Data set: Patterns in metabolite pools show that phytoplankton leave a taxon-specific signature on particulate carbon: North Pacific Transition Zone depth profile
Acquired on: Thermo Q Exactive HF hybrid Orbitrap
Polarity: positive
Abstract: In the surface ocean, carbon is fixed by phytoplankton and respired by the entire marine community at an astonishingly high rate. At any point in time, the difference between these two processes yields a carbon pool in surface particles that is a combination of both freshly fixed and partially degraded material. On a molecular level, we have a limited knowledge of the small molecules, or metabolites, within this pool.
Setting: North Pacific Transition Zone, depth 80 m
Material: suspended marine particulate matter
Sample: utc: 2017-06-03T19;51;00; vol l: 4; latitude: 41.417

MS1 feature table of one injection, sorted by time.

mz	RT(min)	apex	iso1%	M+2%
156.038	20.35	4.2e4	-	-
156.983	20.35	3.6e4	-	-
229.016	20.36	3.2e4	-	-
60.056	20.38	1.7e5	-	-
153.039	20.38	3.7e4	-	-
195.088	20.41	3.1e4	-	-
189.062	20.42	3.5e4	-	-
221.023	20.44	8.9e4	-	-
74.531	20.44	3.4e4	-	-
628.909	20.45	4.5e4	61	-
227.488	20.45	3.8e4	-	-
208.074	20.45	3.6e4	-	-
225.207	20.47	6.9e4	-	-
194.887	20.47	5.5e4	-	-
208.039	20.47	4.7e4	-	-
710.880	20.47	4.1e4	-	-
168.113	20.47	3.2e4	-	-
202.040	20.48	6.9e4	-	-
201.044	20.48	3.5e4	-	-
137.071	20.48	3.5e4	-	-
266.223	20.48	3.4e4	-	-
96.056	20.48	3.4e4	-	-
115.060	20.50	5.0e4	-	-
227.492	20.50	3.7e4	-	-
140.056	20.51	3.6e4	-	-
324.846	20.54	5.9e4	-	-
193.066	20.56	3.5e4	-	-
151.098	20.56	3.3e4	-	-
115.059	20.57	6.5e4	-	-
122.689	20.62	4.5e4	-	-
207.124	20.62	3.6e4	-	-
365.207	20.62	3.4e4	-	-
141.014	20.62	3.2e4	-	-
711.881	20.65	3.3e4	-	-
142.048	20.66	6.0e4	-	-
111.039	20.68	4.7e4	-	-
227.488	20.68	3.9e4	-	-
170.118	20.68	3.1e4	-	-
113.091	20.74	3.4e4	-	-
139.075	20.77	3.2e4	-	-
